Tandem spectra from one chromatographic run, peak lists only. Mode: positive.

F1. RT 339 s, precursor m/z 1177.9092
339.264 | 7
357.281 | 100
358.281 | 20
359.283 | 5
375.292 | 18
376.291 | 8
749.568 | 7
750.569 | 4
767.587 | 5

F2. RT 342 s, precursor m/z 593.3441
80.947 | 4
124.076 | 8
180.101 | 100
181.103 | 11
209.076 | 4
303.171 | 33
304.175 | 13
308.781 | 4
343.170 | 12
468.242 | 7
469.257 | 4

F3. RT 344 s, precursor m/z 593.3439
80.946 | 4
175.113 | 3
180.102 | 100
181.104 | 15
188.066 | 6
193.084 | 4
223.146 | 4
247.111 | 4
295.150 | 3
303.171 | 74
304.171 | 12
337.256 | 6
343.163 | 22
344.173 | 16
468.253 | 23
469.252 | 5
541.354 | 5
559.211 | 3

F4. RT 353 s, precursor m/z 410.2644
125.059 | 9
145.099 | 10
199.144 | 12
207.140 | 8
225.167 | 17
233.154 | 10
253.081 | 8
319.237 | 10
320.239 | 7
337.254 | 40
338.256 | 8
355.262 | 100
356.267 | 20
373.274 | 46
374.276 | 7
375.286 | 7
391.282 | 7
392.254 | 7

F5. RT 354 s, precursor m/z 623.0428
353.960 | 5
393.970 | 10
395.967 | 6
413.973 | 8
415.972 | 9
455.987 | 13
475.992 | 15
477.989 | 32
540.005 | 100
541.005 | 11
558.016 | 26

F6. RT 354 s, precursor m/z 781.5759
163.073 | 2
227.146 | 3
247.170 | 3
275.197 | 2
321.250 | 2
337.256 | 16
338.254 | 6
339.266 | 5
355.264 | 74
356.265 | 19
357.277 | 23
358.277 | 7
373.274 | 100
374.278 | 20
375.285 | 7
389.268 | 3
391.285 | 41
392.288 | 11

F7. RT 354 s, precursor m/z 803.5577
373.276 | 3
383.209 | 3
413.267 | 100
414.272 | 19
415.280 | 23
416.278 | 5

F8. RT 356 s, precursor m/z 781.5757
137.054 | 4
145.103 | 4
309.255 | 16
310.261 | 18
337.253 | 13
338.261 | 6
355.262 | 69
356.269 | 16
357.269 | 6
373.274 | 100
374.276 | 25
391.283 | 57
392.284 | 14
392.760 | 4

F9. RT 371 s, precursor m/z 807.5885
357.280 | 4
411.262 | 2
415.281 | 100
416.285 | 32
417.288 | 4
433.289 | 12

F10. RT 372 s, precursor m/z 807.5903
157.021 | 4
311.142 | 4
415.281 | 100
416.286 | 25
433.295 | 11
434.302 | 5

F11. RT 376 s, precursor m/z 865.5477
80.949 | 8
211.091 | 7
235.090 | 6
267.116 | 6
306.282 | 9
437.269 | 19
473.240 | 100
474.248 | 28
475.238 | 25
476.246 | 7
592.823 | 5

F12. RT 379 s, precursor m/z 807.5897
123.043 | 5
151.068 | 6
413.265 | 100
413.326 | 5
414.274 | 26
415.275 | 21
416.294 | 6
437.261 | 6
475.237 | 5
581.120 | 5

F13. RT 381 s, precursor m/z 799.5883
227.141 | 4
247.166 | 3
319.257 | 4
337.255 | 6
338.259 | 5
355.263 | 100
356.267 | 27
357.270 | 7
373.272 | 20
413.267 | 41
709.512 | 4
710.512 | 5
727.526 | 5
727.562 | 4
728.543 | 4
745.532 | 3
746.542 | 4
763.546 | 5

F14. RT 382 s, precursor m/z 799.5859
139.008 | 4
181.080 | 4
245.157 | 4
337.253 | 8
355.263 | 100
356.269 | 15
357.273 | 5
373.273 | 16
413.267 | 35
414.262 | 5
727.479 | 4
727.529 | 5
728.538 | 4
745.539 | 4
746.543 | 4
763.565 | 4
764.556 | 4

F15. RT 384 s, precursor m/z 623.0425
289.946 | 4
291.937 | 5
331.955 | 6
351.959 | 7
393.970 | 16
413.975 | 11
415.972 | 11
455.987 | 15
457.983 | 6
475.992 | 15
477.989 | 32
540.007 | 89
541.008 | 10
558.017 | 30
559.017 | 4
623.034 | 100

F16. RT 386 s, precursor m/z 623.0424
289.943 | 6
351.962 | 5
353.961 | 5
393.972 | 13
413.978 | 8
415.974 | 6
455.986 | 15
457.981 | 6
475.993 | 15
477.990 | 35
478.984 | 5
540.007 | 100
541.010 | 9
558.017 | 28

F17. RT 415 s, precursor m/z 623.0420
331.958 | 9
351.958 | 5
353.960 | 5
393.973 | 18
413.975 | 10
415.970 | 12
455.986 | 11
457.979 | 7
475.991 | 21
477.990 | 40
540.005 | 100
541.010 | 15
558.017 | 32

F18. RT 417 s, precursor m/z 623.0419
289.940 | 6
290.925 | 6
331.952 | 8
351.954 | 7
373.966 | 5
393.974 | 17
395.965 | 7
413.972 | 9
415.972 | 14
455.988 | 17
457.984 | 8
475.994 | 20
477.988 | 48
540.006 | 100
541.015 | 12
558.015 | 34
559.023 | 4

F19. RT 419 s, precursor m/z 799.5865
245.152 | 3
337.253 | 4
338.260 | 3
355.264 | 100
356.267 | 26
357.271 | 3
373.274 | 14
374.279 | 3
709.534 | 3
710.525 | 3
727.527 | 6
728.533 | 4
745.539 | 3
746.547 | 2

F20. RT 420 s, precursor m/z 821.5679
195.097 | 95
356.264 | 100
397.187 | 92

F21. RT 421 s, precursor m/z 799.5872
319.239 | 4
337.252 | 4
354.249 | 2
355.263 | 100
356.266 | 33
357.270 | 4
373.274 | 17
374.267 | 3
709.523 | 3
727.533 | 7
728.532 | 3
745.541 | 4
763.548 | 3

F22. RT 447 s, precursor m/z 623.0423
289.950 | 6
292.920 | 5
331.956 | 10
351.958 | 8
353.952 | 5
393.970 | 17
395.965 | 5
413.979 | 12
415.977 | 11
455.987 | 19
457.985 | 5
475.992 | 18
477.987 | 39
540.006 | 100
541.009 | 12
558.016 | 29

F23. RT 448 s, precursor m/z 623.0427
289.944 | 5
331.953 | 9
351.958 | 7
373.968 | 5
393.970 | 22
395.973 | 5
413.974 | 14
415.970 | 14
455.984 | 13
457.990 | 5
475.991 | 15
477.987 | 42
478.990 | 4
540.006 | 100
541.011 | 12
558.020 | 23

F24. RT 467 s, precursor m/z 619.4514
289.942 | 4
290.920 | 4
331.957 | 7
351.960 | 4
353.956 | 5
391.977 | 4
393.970 | 22
413.975 | 8
415.974 | 13
455.992 | 7
457.985 | 5
475.995 | 24
477.992 | 34
478.978 | 5
540.007 | 100
541.006 | 12
558.014 | 27
602.030 | 4

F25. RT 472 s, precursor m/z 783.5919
147.117 | 5
245.156 | 7
276.207 | 5
319.240 | 5
337.255 | 9
355.264 | 73
356.266 | 24
357.279 | 100
358.283 | 24
359.283 | 6
373.274 | 35
374.278 | 5
711.530 | 12
712.528 | 5
729.544 | 16
730.547 | 11
731.542 | 6
747.551 | 6

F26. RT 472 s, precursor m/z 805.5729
123.113 | 4
805.562 | 100

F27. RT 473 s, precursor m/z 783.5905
181.085 | 6
206.898 | 6
261.181 | 5
355.262 | 70
356.264 | 27
357.278 | 100
358.282 | 28
359.277 | 6
373.241 | 5
373.277 | 25
374.272 | 12
729.550 | 21
730.546 | 7
748.561 | 6

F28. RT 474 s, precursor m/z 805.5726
123.041 | 7
255.078 | 5
271.112 | 7
284.922 | 6
397.274 | 6
805.563 | 100

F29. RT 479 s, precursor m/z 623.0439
331.954 | 8
351.960 | 6
393.975 | 12
413.977 | 13
414.971 | 5
415.972 | 13
455.985 | 18
457.981 | 7
475.993 | 13
477.989 | 35
478.994 | 5
540.005 | 100
541.011 | 12
558.013 | 35

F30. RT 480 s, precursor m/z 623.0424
289.944 | 6
291.939 | 6
331.956 | 8
373.962 | 7
393.972 | 20
395.969 | 5
413.980 | 11
415.974 | 15
455.991 | 13
475.994 | 15
477.987 | 27
540.005 | 100
541.008 | 11
558.016 | 26

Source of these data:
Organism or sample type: Homo sapiens
Instrument: maXis
Clinical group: Crohn's disease
Material: feces
Project: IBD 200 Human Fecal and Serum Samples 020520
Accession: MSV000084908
